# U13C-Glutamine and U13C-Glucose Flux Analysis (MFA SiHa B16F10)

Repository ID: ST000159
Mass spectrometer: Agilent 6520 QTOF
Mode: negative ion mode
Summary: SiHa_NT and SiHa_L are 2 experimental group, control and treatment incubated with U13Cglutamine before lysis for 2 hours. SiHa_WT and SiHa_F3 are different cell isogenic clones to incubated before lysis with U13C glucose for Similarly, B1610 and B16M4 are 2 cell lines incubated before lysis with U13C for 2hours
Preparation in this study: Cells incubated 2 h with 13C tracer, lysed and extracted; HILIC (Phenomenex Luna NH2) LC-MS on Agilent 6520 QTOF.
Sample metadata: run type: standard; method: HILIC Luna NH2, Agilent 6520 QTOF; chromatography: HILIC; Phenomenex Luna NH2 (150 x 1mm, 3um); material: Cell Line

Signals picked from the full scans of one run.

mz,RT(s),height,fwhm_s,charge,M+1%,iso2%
659.356,1643,9.3e2,7,-,-,-
485.293,1643,9.0e2,13,-,-,-
419.251,1643,7.8e2,9,-,-,-
505.302,1643,7.1e2,9,-,-,-
377.194,1644,9.1e2,12,-,-,-
242.221,1644,8.0e2,11,-,-,-
98.953,1644,8.0e2,46,-,-,-
793.411,1644,7.5e2,13,-,-,-
610.348,1644,7.3e2,39,-,-,-
361.191,1645,1.6e3,54,-,-,-
463.285,1645,1.4e3,10,-,-,-
457.295,1645,1.3e3,14,-,-,-
445.280,1645,1.1e3,7,-,-,-
228.206,1645,1.1e3,16,-,-,-
217.104,1645,9.9e2,6,-,-,-
555.217,1645,8.0e2,10,-,-,-
417.264,1646,9.7e2,32,-,-,-
737.373,1646,8.2e2,10,-,-,-
288.098,1646,7.7e2,12,-,-,-
306.150,1646,7.1e2,8,-,-,-
281.249,1647,1.5e3,9,-,-,-
457.289,1647,1.0e3,8,-,-,-
505.293,1647,8.7e2,16,-,-,-
339.185,1648,1.1e3,5,-,-,-
168.966,1648,8.3e2,26,-,-,-
288.911,1649,1.6e3,11,-,-,-
320.165,1649,7.1e2,29,-,-,-
448.269,1650,1.5e3,65,-,-,-
195.906,1650,1.4e3,38,-,-,-
474.289,1650,9.7e2,39,-,-,-
420.246,1650,9.0e2,12,-,-,-
134.973,1650,8.5e2,32,-,-,-
414.250,1650,7.5e2,31,-,-,-
417.273,1651,1.0e3,7,-,-,-
430.246,1651,7.6e2,21,-,-,-
462.285,1652,1.3e3,13,-,-,-
334.145,1652,8.4e2,24,-,-,-
278.154,1652,8.0e2,20,-,-,-
349.189,1652,7.9e2,17,-,-,-
519.326,1653,1.4e3,15,-,-,-
749.296,1653,1.2e3,20,1,60,-
263.108,1653,8.7e2,21,-,-,-
202.054,1653,7.1e2,19,-,-,-
527.328,1653,7.0e2,17,-,-,-
152.930,1654,8.6e2,4,-,-,-
175.957,1654,8.2e2,18,-,-,-
477.290,1655,1.2e3,16,-,-,-
196.995,1655,1.1e3,61,-,-,-
209.067,1655,8.0e2,11,-,-,-
393.150,1655,7.6e2,9,-,-,-
339.029,1656,7.9e2,12,-,-,-
522.113,1657,1.0e3,17,-,-,-
430.253,1657,8.3e2,8,-,-,-
377.192,1657,7.4e2,13,-,-,-
347.096,1658,1.4e3,17,-,-,-
623.364,1658,8.1e2,26,-,-,-
701.386,1658,7.4e2,28,-,-,-
390.254,1659,1.5e3,35,-,-,-
120.037,1660,1.2e3,23,-,-,-
365.220,1660,8.1e2,31,-,-,-
483.301,1661,7.6e2,9,-,-,-
361.190,1662,1.6e3,57,-,-,-
157.123,1662,1.4e3,98,-,-,-
325.023,1662,1.2e3,17,-,-,-
217.100,1662,8.8e2,14,-,-,-
552.815,1662,7.1e2,12,2,67,-
546.118,1663,1.1e3,23,-,-,-
263.103,1663,8.7e2,20,-,-,-
393.155,1663,7.5e2,9,-,-,-
361.116,1664,1.1e3,8,-,-,-
457.291,1664,9.9e2,45,-,-,-
265.004,1664,8.6e2,32,-,-,-
280.982,1664,7.3e2,10,-,-,-
210.930,1665,1.7e3,24,-,-,-
223.027,1665,1.1e3,22,-,-,-
445.283,1665,1.1e3,7,-,-,-
419.084,1665,9.1e2,39,-,-,-
257.928,1665,8.9e2,11,-,-,-
476.299,1665,8.2e2,13,-,-,-
366.886,1665,7.2e2,24,-,-,-
155.060,1666,1.2e3,52,-,-,-
209.068,1666,9.5e2,34,-,-,-
603.066,1667,1.4e3,31,1,62,50
247.045,1667,1.4e3,33,-,-,-
261.127,1667,1.1e3,23,-,-,-
236.170,1667,1.1e3,16,-,-,-
593.132,1667,7.8e2,19,-,-,-
569.096,1667,7.8e2,21,-,-,-
137.935,1668,1.5e3,10,-,-,-
291.098,1668,9.2e2,7,-,-,-
647.074,1668,7.7e2,23,-,-,-
318.885,1669,9.4e2,9,-,-,-
451.166,1669,8.2e2,16,-,-,-
134.975,1670,7.6e2,9,-,-,-
137.936,1671,1.4e3,53,-,-,-
418.242,1671,9.5e2,11,-,-,-
259.108,1671,8.3e2,6,-,-,-
171.138,1671,7.7e2,20,-,-,-
61.990,1672,1.2e3,25,-,-,-
428.142,1672,8.3e2,23,-,-,-
